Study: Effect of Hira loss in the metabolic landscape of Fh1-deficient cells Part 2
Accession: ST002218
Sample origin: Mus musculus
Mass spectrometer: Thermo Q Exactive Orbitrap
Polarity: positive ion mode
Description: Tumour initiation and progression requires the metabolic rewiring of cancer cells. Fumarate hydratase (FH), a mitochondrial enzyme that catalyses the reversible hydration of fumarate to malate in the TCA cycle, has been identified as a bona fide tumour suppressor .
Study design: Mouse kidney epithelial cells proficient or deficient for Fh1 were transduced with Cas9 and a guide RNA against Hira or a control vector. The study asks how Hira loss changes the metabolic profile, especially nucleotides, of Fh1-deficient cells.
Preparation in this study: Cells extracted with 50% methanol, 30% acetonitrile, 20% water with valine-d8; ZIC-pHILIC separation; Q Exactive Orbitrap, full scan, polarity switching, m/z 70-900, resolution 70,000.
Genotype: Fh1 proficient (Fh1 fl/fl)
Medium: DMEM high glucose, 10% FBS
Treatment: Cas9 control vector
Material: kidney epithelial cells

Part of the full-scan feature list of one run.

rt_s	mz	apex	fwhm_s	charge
709	559.158	5.5e5	21	-
709	315.059	4.5e5	8	-
709	349.117	4.3e5	46	-
709	184.103	3.0e5	12	-
709	296.064	2.0e5	10	-
709	404.187	1.7e5	30	-
709	212.013	1.3e5	11	-
710	184.048	8.2e5	9	-
710	831.029	5.7e5	14	-
710	184.003	4.0e5	8	-
710	212.064	3.5e5	25	-
710	212.109	3.2e5	23	-
710	187.071	3.1e5	9	-
710	344.228	2.2e5	89	-
710	293.098	1.9e5	5	-
710	212.071	1.5e5	15	-
712	184.062	8.3e5	14	-
712	746.302	3.3e5	9	-
712	184.038	2.5e5	8	-
712	343.164	2.2e5	16	-
712	131.107	1.9e5	377	-
712	688.895	1.8e5	9	-
712	170.057	1.6e5	9	-
713	519.127	3.8e5	14	-
713	184.046	3.2e5	14	-
713	104.107	2.9e5	6	-
713	746.384	2.0e5	11	-
713	213.122	1.8e5	69	-
713	97.040	1.6e5	77	-
713	814.417	1.5e5	14	-
713	843.124	1.2e5	5	-
714	819.124	1.1e6	11	1
714	138.055	7.5e5	9	-
714	845.149	5.5e5	9	-
714	216.014	4.6e5	18	-
714	195.088	4.1e5	41	-
714	195.017	3.9e5	7	-
714	634.166	3.2e5	9	-
714	606.144	2.9e5	9	-
714	405.120	2.9e5	9	-
714	263.054	2.1e5	16	-
714	168.065	2.0e5	10	-
714	239.149	1.6e5	9	-
714	130.159	1.4e5	74	-
714	315.106	1.3e5	7	-
714	746.556	1.2e5	8	-
714	270.096	1.1e5	6	-
714	382.148	1.1e5	9	-
715	114.066	8.4e5	29	-
715	213.040	8.4e5	9	-
715	213.094	6.3e5	40	-
715	422.036	5.0e5	10	-
715	290.020	4.2e5	10	-
715	405.009	3.4e5	9	-
715	656.096	3.3e5	10	-
715	194.033	3.2e5	9	-
715	144.065	2.6e5	11	-
715	564.358	1.7e5	14	-
715	616.044	1.1e5	9	-
717	234.025	6.6e5	18	-
717	99.055	1.7e5	31	-
717	867.129	1.5e5	10	-
717	394.189	1.4e5	20	-
717	483.046	1.2e5	5	-
718	292.114	1.1e6	7	-
718	445.060	4.5e5	14	-
718	212.128	4.2e5	13	-
718	767.258	3.2e5	10	-
718	212.060	3.1e5	11	-
718	279.686	2.9e5	11	-
718	166.086	1.1e5	251	-
719	324.059	7.2e5	10	-
719	212.103	5.2e5	26	-
719	212.078	3.3e5	5	-
719	212.109	2.6e5	11	-
719	274.092	2.3e5	9	-
719	841.105	2.0e5	7	-
719	292.103	1.8e5	7	-
719	170.129	1.1e5	35	-
720	615.154	8.2e5	10	1
720	630.070	3.6e5	18	-
720	826.191	2.1e5	6	-
720	746.465	1.7e5	5	-
720	112.051	1.6e5	11	-
720	129.066	1.4e5	31	-
720	445.113	1.1e5	11	-
720	122.096	1.1e5	59	-
722	262.103	1.1e6	10	1
722	212.084	8.5e5	36	-
722	88.076	6.6e5	64	-
722	830.862	4.0e5	11	-
722	814.055	2.5e5	7	-
722	157.097	2.4e5	19	-
722	105.074	2.1e5	31	-
722	746.299	1.9e5	14	-
722	139.018	1.5e5	24	-
722	204.134	1.3e5	9	-
722	109.076	1.2e5	18	-
722	131.053	1.0e5	14	-
722	473.139	1.0e5	8	-
723	235.080	2.8e5	10	-
723	127.087	1.4e5	17	-
723	237.996	1.2e5	6	-
724	146.165	5.3e5	8	-
724	232.140	4.1e5	8	-
724	250.051	3.9e5	10	-
724	689.048	3.3e5	19	-
724	382.200	2.9e5	33	1
724	330.073	2.7e5	10	-
724	639.072	2.5e5	9	-
724	100.112	2.1e5	45	-
724	104.103	2.0e5	8	-
724	445.165	1.7e5	5	-
724	216.066	1.4e5	9	-
724	208.170	1.1e5	13	-
724	139.050	1.1e5	24	-
724	506.295	1.1e5	12	-
725	156.077	7.8e5	10	-
725	450.018	4.9e5	10	-
725	767.334	2.5e5	27	-
725	110.071	2.0e5	6	-
725	688.969	1.9e5	11	-
725	349.054	1.5e5	10	-
725	116.107	1.3e5	35	-
725	261.120	1.3e5	5	-
725	104.102	1.3e5	11	-
725	142.123	1.1e5	344	-
725	486.281	1.1e5	10	-
727	160.097	2.3e5	222	-
727	342.202	1.8e5	11	-
727	84.044	1.1e5	62	-
728	114.091	1.3e6	472	-
728	639.124	9.8e5	5	-
728	895.259	1.4e5	8	-
728	253.008	1.4e5	15	-
728	142.026	1.2e5	6	-
728	247.094	1.2e5	6	-
728	163.053	1.2e5	19	-
729	357.055	5.1e5	8	-
729	233.042	2.6e5	9	-
729	231.026	1.5e5	9	-
729	814.237	1.4e5	9	-
729	300.201	1.1e5	74	-
730	138.055	5.4e5	10	-
730	171.076	2.6e5	8	-
730	168.065	1.1e5	11	-
732	336.894	7.9e5	28	-
732	221.077	4.3e5	9	-
732	353.920	1.9e5	29	-
732	400.900	1.2e5	19	-
732	658.741	1.2e5	25	-
732	203.007	1.1e5	30	-
733	433.887	7.0e5	25	-
733	196.961	3.6e5	15	-
733	268.103	2.7e5	11	-
733	549.399	2.0e5	5	-
733	116.011	1.9e5	15	-
733	357.934	1.5e5	38	-
733	294.938	1.4e5	10	-
733	392.914	1.3e5	15	-
733	409.941	1.2e5	9	-
733	132.121	1.2e5	13	-
734	140.011	1.1e6	16	-
734	146.980	3.5e5	74	-
734	507.918	1.2e5	19	-
734	256.928	1.1e5	19	-
735	144.982	7.3e5	199	-
737	248.088	5.2e5	10	-
737	245.056	1.6e5	9	-
739	706.655	4.4e5	15	-
739	630.321	1.6e5	15	-
739	720.079	1.4e5	23	-
740	324.059	3.1e5	19	-
740	719.935	1.5e5	6	-
742	549.288	1.3e5	24	3
742	187.071	1.1e5	6	-
743	705.796	6.6e5	29	1
743	430.862	1.9e5	34	-
743	145.049	1.7e5	9	-
743	720.222	1.5e5	18	-
743	260.053	1.4e5	10	-
744	205.082	1.2e6	10	1
744	705.939	1.2e6	34	-
744	617.697	9.2e5	39	-
744	823.259	1.5e5	34	3
744	227.064	1.2e5	8	-
744	514.837	1.1e5	27	-
746	618.449	8.0e5	34	-
746	618.574	4.0e5	38	-
746	276.155	2.1e5	11	-
746	549.510	1.8e5	33	-
747	706.368	1.2e6	43	-
747	263.052	5.2e5	11	-
747	109.028	3.1e5	9	-
747	823.762	3.0e5	37	-
747	285.034	1.5e5	13	-
747	218.943	1.2e5	25	-
748	528.838	1.1e5	33	-
749	438.842	9.9e5	32	-
749	414.884	4.3e5	34	-
749	338.901	1.4e5	11	-
751	460.824	2.8e5	32	-
751	358.876	2.1e5	24	-
751	330.073	1.7e5	19	-
752	258.662	8.8e5	14	2
752	142.948	5.0e5	23	-
752	122.071	3.7e5	24	-
752	260.197	2.4e5	11	-
752	144.048	1.9e5	21	-
752	240.925	1.8e5	22	-
752	262.907	1.2e5	18	-
753	173.056	1.4e5	6	-
754	706.511	7.4e5	44	-
754	213.048	3.1e5	9	-
754	134.045	3.0e5	10	-
754	823.427	2.7e5	28	-
754	492.008	1.3e5	19	-
754	436.865	1.2e5	23	-
756	243.026	7.9e5	11	-
756	283.019	6.4e5	19	-
756	171.005	2.1e5	9	-
756	237.016	1.5e5	9	-
756	278.063	1.2e5	20	-
757	261.037	5.8e5	9	-
757	273.037	5.8e5	14	-
757	313.029	2.9e5	13	-
757	219.005	2.0e5	9	-
757	158.081	1.9e5	63	-
758	618.824	1.2e5	19	-
758	708.366	1.1e5	11	-
759	618.699	2.2e5	9	-
759	639.124	1.7e5	24	-
761	831.030	3.2e5	13	-
761	619.947	2.2e5	6	-
761	620.072	1.8e5	13	-
761	824.096	1.7e5	31	-
761	291.047	1.5e5	8	-
761	767.412	1.2e5	8	-
762	305.159	1.6e5	130	-
762	212.131	1.2e5	18	-
763	291.130	8.1e5	9	-
763	567.062	6.0e5	10	1
763	828.255	2.1e5	34	-
763	191.110	1.8e5	165	-
763	687.021	1.7e5	11	-
763	824.263	1.5e5	18	-
763	401.247	1.4e5	54	-
763	519.179	1.2e5	6	-
763	767.184	1.2e5	5	-
764	665.039	6.6e5	10	1
764	228.123	2.6e5	143	-
764	809.011	2.6e5	8	-
764	611.026	2.5e5	11	-
764	502.986	2.3e5	11	-
764	426.991	1.5e5	16	-
764	184.065	1.3e5	25	-
764	97.028	1.1e5	6	-
764	826.036	1.1e5	5	-
766	257.149	3.2e5	328	-
766	484.276	2.9e5	10	-
766	500.023	2.4e5	14	-
766	343.211	1.0e5	35	-
767	752.071	3.9e5	6	-
767	347.170	3.2e5	310	-
768	205.155	7.9e5	14	1
768	207.998	6.0e5	8	-
768	313.176	2.5e5	327	-
768	365.207	1.8e5	145	-
768	774.052	1.6e5	6	-
769	88.039	1.8e5	8	-
769	619.822	1.1e5	35	-
771	134.045	5.4e5	8	-
771	710.077	4.0e5	29	-
771	831.114	3.4e5	15	-
771	709.791	3.3e5	26	-
772	177.051	4.5e5	8	-
772	327.596	3.9e5	8	-
772	693.011	3.2e5	8	-
772	212.060	2.7e5	30	-
772	212.075	1.7e5	54	-
773	725.925	3.7e5	35	-
773	212.109	3.5e5	38	-
773	621.444	3.3e5	15	-
773	823.929	3.2e5	31	-
773	212.064	2.7e5	50	-
773	538.083	2.6e5	9	-
773	212.131	2.5e5	11	-
773	364.065	2.3e5	16	-
773	710.507	2.0e5	30	-
773	212.056	2.0e5	20	-
773	372.232	1.1e5	9	-
775	213.094	6.0e5	96	-
775	206.152	4.9e5	14	2
775	710.363	2.9e5	24	-
775	212.010	2.7e5	23	-
775	827.921	1.5e5	23	-
775	549.399	1.3e5	6	-
776	570.999	1.1e6	15	1
776	529.970	9.2e5	11	1
776	525.029	6.3e5	16	-
776	605.979	4.0e5	21	-
776	627.947	3.7e5	20	-
776	196.080	2.4e5	101	-
776	303.047	1.7e5	15	-
776	262.050	1.3e5	34	-
776	706.941	1.3e5	10	-
777	98.984	7.9e5	13	-
777	709.934	5.3e5	24	-
777	621.318	3.5e5	23	-
777	830.947	2.7e5	43	-
777	621.193	2.1e5	9	-
777	546.998	1.3e5	20	-
778	719.090	2.6e5	25	-
778	193.134	1.6e5	139	-
778	347.149	1.6e5	20	-
778	125.107	1.2e5	116	-
780	225.016	6.9e5	9	-
780	127.039	5.3e5	9	-
780	278.063	5.1e5	9	-
780	243.026	5.0e5	10	-
780	710.220	3.7e5	24	-
780	221.138	1.6e5	360	-
780	709.647	1.5e5	10	-
780	659.670	1.2e5	15	-
781	261.037	6.1e5	9	-
781	768.032	5.0e5	9	1
781	283.019	4.4e5	9	-
781	207.005	2.2e5	7	-
781	828.089	2.0e5	28	3
781	375.115	1.7e5	7	-
781	790.014	1.5e5	7	-
781	395.161	1.3e5	91	-
781	394.189	1.3e5	38	-
782	98.984	8.9e5	5	-
782	247.094	8.7e5	20	-
782	744.082	4.5e5	10	1
782	383.217	3.4e5	319	-
782	212.112	2.8e5	46	-
782	442.147	2.6e5	10	-
782	621.569	2.5e5	15	-
782	831.280	2.1e5	15	-
782	86.096	1.3e5	31	-
783	277.103	2.9e5	8	-
785	124.087	3.3e5	318	-
785	329.159	1.4e5	90	-
785	530.989	1.3e5	28	-
785	767.103	1.2e5	11	-
786	172.060	1.9e5	9	-
786	706.798	1.4e5	6	-
786	212.072	1.2e5	13	-
786	170.129	1.1e5	47	-
787	305.098	5.2e5	6	-
787	175.144	4.7e5	10	-
787	714.810	3.5e5	6	-
787	360.140	1.6e5	4	-
787	611.065	1.0e5	10	-
788	98.984	7.7e5	9	-
788	212.078	2.6e5	29	-
788	183.078	1.7e5	352	-
788	235.154	1.7e5	286	-
788	188.176	1.4e5	91	-
788	659.901	1.4e5	10	-
788	150.112	1.3e5	355	-
790	195.088	4.4e5	244	-
790	195.123	2.1e5	270	-
790	747.908	1.3e5	33	-
791	529.986	1.2e6	34	-
791	142.086	1.5e5	187	-
791	551.967	1.2e5	29	-
791	212.136	1.2e5	9	-
791	129.066	1.0e5	279	-
792	212.124	2.1e5	10	-
795	404.025	9.7e5	16	1
795	340.081	1.1e5	5	-
795	251.175	1.0e5	103	-
796	426.007	2.0e5	20	-
798	779.244	1.7e5	9	-
798	291.082	1.4e5	8	-
798	830.776	1.3e5	10	2
798	172.133	1.3e5	354	-
798	139.050	1.1e5	91	-
800	212.106	6.1e5	127	-
800	375.224	4.9e5	10	1
800	212.130	1.7e5	5	-
800	618.574	1.1e5	16	-
801	188.115	6.7e5	9	2
801	779.519	4.7e5	6	-
801	768.080	1.2e5	10	-
801	519.178	1.1e5	39	-
802	307.083	4.0e5	9	2
802	779.882	3.3e5	8	-
802	635.141	2.7e5	8	-
802	164.128	1.2e5	24	-
803	746.098	8.0e5	10	1
803	444.031	2.2e5	9	-
803	705.795	1.2e5	13	-
803	819.046	1.1e5	11	-
805	277.103	6.7e5	8	-
805	315.158	4.4e5	37	-
805	590.089	2.1e5	9	-
